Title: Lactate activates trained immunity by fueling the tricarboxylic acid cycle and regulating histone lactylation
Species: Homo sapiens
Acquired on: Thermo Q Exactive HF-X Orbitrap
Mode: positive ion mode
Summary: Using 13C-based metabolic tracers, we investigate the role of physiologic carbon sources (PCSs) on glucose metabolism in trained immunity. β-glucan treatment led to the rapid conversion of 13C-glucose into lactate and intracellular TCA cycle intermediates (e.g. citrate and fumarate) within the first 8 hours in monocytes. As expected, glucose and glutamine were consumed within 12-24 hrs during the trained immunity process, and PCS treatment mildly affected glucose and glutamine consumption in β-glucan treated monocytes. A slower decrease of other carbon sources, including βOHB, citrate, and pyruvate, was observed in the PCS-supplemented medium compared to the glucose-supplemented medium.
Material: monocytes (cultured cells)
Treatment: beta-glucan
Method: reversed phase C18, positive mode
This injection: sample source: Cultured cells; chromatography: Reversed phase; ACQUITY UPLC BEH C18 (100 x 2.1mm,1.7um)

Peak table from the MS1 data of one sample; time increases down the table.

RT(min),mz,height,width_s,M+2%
9.47,291.118,7.0e4,7,-
9.47,208.011,5.3e4,21,-
9.47,387.289,5.0e4,7,-
9.47,397.302,4.3e4,9,-
9.50,347.315,2.8e5,5,-
9.50,255.231,2.2e5,11,-
9.50,311.257,2.1e5,11,-
9.50,237.221,1.7e5,7,-
9.50,269.247,1.6e5,7,-
9.50,293.211,1.4e5,5,-
9.50,253.216,1.4e5,7,-
9.50,311.130,1.3e5,9,-
9.50,371.100,1.3e5,7,-
9.50,325.273,9.0e4,11,-
9.50,315.252,9.0e4,7,-
9.50,235.205,8.3e4,7,-
9.50,307.226,7.8e4,12,-
9.50,341.210,3.8e4,7,-
9.50,154.123,2.9e4,11,-
9.50,171.101,2.2e4,16,-
9.50,249.221,1.8e4,11,-
9.50,259.190,1.8e4,11,-
9.50,158.081,1.6e4,22,-
9.53,291.617,3.0e5,11,-
9.53,339.289,2.4e5,12,-
9.53,300.640,2.2e5,12,-
9.53,275.123,1.9e5,9,-
9.53,385.273,1.6e5,7,-
9.53,301.640,1.5e5,5,-
9.53,246.623,1.3e5,9,-
9.53,292.654,1.2e5,5,-
9.53,357.278,9.2e4,7,-
9.53,275.642,7.6e4,12,-
9.53,271.982,6.2e4,9,-
9.53,269.982,5.0e4,9,-
9.53,284.665,5.0e4,7,-
9.53,176.021,2.0e4,16,-
9.56,276.651,3.2e5,7,-
9.56,284.139,2.4e5,9,-
9.56,277.631,2.4e5,7,-
9.56,274.635,2.0e5,7,-
9.56,286.636,2.0e5,9,-
9.56,311.236,1.9e5,9,-
9.56,270.279,1.1e5,6,-
9.56,314.029,1.0e5,9,-
9.56,333.278,5.0e4,12,-
9.56,312.029,4.4e4,9,-
9.56,298.646,4.2e4,14,-
9.59,350.326,2.9e5,9,-
9.59,399.307,2.0e5,9,-
9.59,316.283,1.6e5,15,-
9.59,339.250,1.4e5,9,-
9.59,361.273,1.4e5,11,-
9.59,333.299,1.2e5,11,-
9.59,297.278,8.4e4,11,-
9.59,356.315,2.8e4,7,-
9.62,268.617,2.4e5,9,-
9.62,267.119,1.9e5,9,-
9.62,265.252,1.3e5,9,-
9.62,225.221,3.5e4,16,-
9.62,210.007,1.8e4,26,-
9.65,271.274,2.2e5,5,-
9.65,287.643,1.7e5,7,-
9.65,315.161,1.4e5,5,-
9.65,261.221,7.5e4,11,-
9.68,354.335,1.9e5,5,-
9.68,349.273,1.7e5,15,-
9.68,311.255,1.6e5,7,-
9.68,190.001,1.5e5,24,-
9.68,289.273,1.5e5,7,-
9.68,307.262,1.0e5,7,-
9.68,162.006,4.7e4,19,-
9.68,310.310,3.8e4,9,-
9.68,160.953,3.6e4,9,-
9.68,366.299,3.3e4,18,-
9.68,230.144,2.6e4,37,-
9.71,237.221,3.1e5,8,-
9.71,313.148,1.8e5,5,-
9.71,336.325,1.3e5,9,-
9.71,359.293,9.7e4,5,-
9.71,173.078,6.3e4,11,-
9.71,202.144,3.8e4,7,-
9.71,183.101,3.5e4,21,-
9.71,206.138,2.2e4,21,-
9.74,381.298,2.3e5,9,-
9.74,219.210,7.3e4,9,-
9.74,227.040,7.2e4,11,-
9.76,269.225,3.2e5,7,-
9.76,150.112,3.0e5,10,-
9.76,195.123,3.0e5,8,-
9.76,177.164,2.8e5,4,-
9.76,350.257,2.8e5,9,-
9.76,189.164,2.7e5,6,-
9.76,163.075,2.4e5,10,-
9.76,151.096,2.3e5,6,-
9.76,258.242,2.2e5,10,-
9.76,167.106,2.2e5,6,-
9.76,347.315,2.2e5,6,-
9.76,280.162,2.1e5,15,-
9.76,156.138,2.1e5,6,-
9.76,374.303,1.9e5,9,-
9.76,209.153,1.9e5,6,-
9.76,249.184,1.8e5,7,-
9.76,365.135,1.7e5,11,-
9.76,283.174,1.7e5,8,-
9.76,195.138,1.5e5,6,-
9.76,296.219,1.4e5,10,-
9.76,153.091,1.4e5,6,-
9.76,269.247,1.4e5,11,-
9.76,179.179,1.3e5,10,-
9.76,295.226,1.2e5,8,-
9.76,240.157,1.2e5,8,-
9.76,224.128,1.2e5,11,-
9.76,172.094,1.1e5,10,-
9.76,163.112,1.1e5,13,-
9.76,179.106,1.1e5,7,-
9.76,165.091,9.8e4,7,-
9.76,195.174,9.5e4,15,-
9.76,209.190,9.0e4,9,-
9.76,191.179,7.1e4,7,-
9.78,151.148,2.5e5,7,-
9.78,165.164,2.5e5,5,-
9.78,161.096,1.5e5,7,-
9.78,181.122,1.4e5,7,-
9.78,303.752,1.2e5,5,-
9.78,344.227,7.7e4,15,-
9.81,313.235,2.6e5,5,-
9.81,223.169,9.6e4,8,-
9.81,195.036,8.8e4,33,-
9.81,185.117,7.6e4,15,-
9.81,151.111,7.5e4,12,-
9.81,286.930,5.9e4,15,-
9.81,371.100,5.3e4,15,-
9.81,231.174,5.3e4,11,-
9.83,225.185,2.7e5,7,-
9.83,185.153,2.6e5,8,-
9.83,179.143,2.5e5,8,-
9.83,197.153,2.2e5,8,-
9.83,207.174,2.1e5,4,-
9.83,165.127,1.9e5,8,-
9.83,171.138,1.9e5,8,-
9.83,167.143,1.7e5,8,-
9.83,181.158,1.3e5,8,-
9.83,295.262,1.2e5,13,-
9.83,157.122,9.4e4,10,-
9.83,239.200,7.7e4,8,-
9.85,193.159,3.3e5,5,-
9.85,321.227,3.1e5,5,-
9.85,205.086,2.9e5,15,-
9.85,366.184,2.5e5,7,-
9.85,199.169,2.5e5,8,-
9.85,370.277,2.2e5,4,-
9.85,234.058,1.9e5,5,-
9.85,313.252,1.9e5,12,-
9.85,183.138,1.9e5,8,-
9.85,266.172,1.8e5,8,-
9.85,226.180,1.7e5,8,-
9.85,153.127,1.5e5,10,-
9.85,169.122,1.5e5,7,-
9.85,293.247,1.3e5,10,-
9.85,213.185,1.2e5,10,-
9.85,343.153,1.2e5,15,-
9.85,244.190,1.1e5,79,-
9.85,204.982,1.1e5,8,-
9.85,155.106,1.0e5,13,-
9.85,291.267,9.6e4,4,-
9.85,310.310,9.3e4,5,-
9.85,383.314,7.1e4,4,-
9.85,322.245,6.1e4,6,-
9.85,297.242,6.0e4,5,-
9.85,251.200,5.2e4,5,-
9.85,183.174,4.8e4,15,-
9.85,275.200,4.7e4,4,-
9.85,213.221,4.5e4,4,-
9.85,309.278,4.4e4,6,-
9.85,235.205,3.6e4,18,-
9.87,384.346,1.7e5,6,-
9.93,327.289,2.7e5,7,-
9.93,296.294,1.1e5,5,-
9.95,351.227,3.2e5,7,-
9.95,253.252,7.1e4,7,-
9.95,309.241,3.5e4,16,-
9.95,162.006,3.3e4,8,-
9.95,287.221,2.0e4,8,-
9.95,157.083,1.8e4,8,-
9.98,165.091,2.0e5,5,-
9.98,345.193,1.9e5,6,-
9.98,257.247,1.7e5,6,-
9.98,348.309,1.2e5,16,-
9.98,293.247,4.1e4,33,-
10.01,278.245,2.8e5,8,-
10.03,378.208,3.2e5,6,-
10.03,327.226,3.1e5,6,-
10.03,240.268,2.7e5,12,-
10.03,336.185,2.7e5,4,-
10.03,337.258,2.3e5,6,-
10.03,369.208,2.0e5,8,-
10.03,247.242,1.9e5,6,-
10.03,357.192,1.4e5,5,-
10.03,297.278,1.1e5,19,-
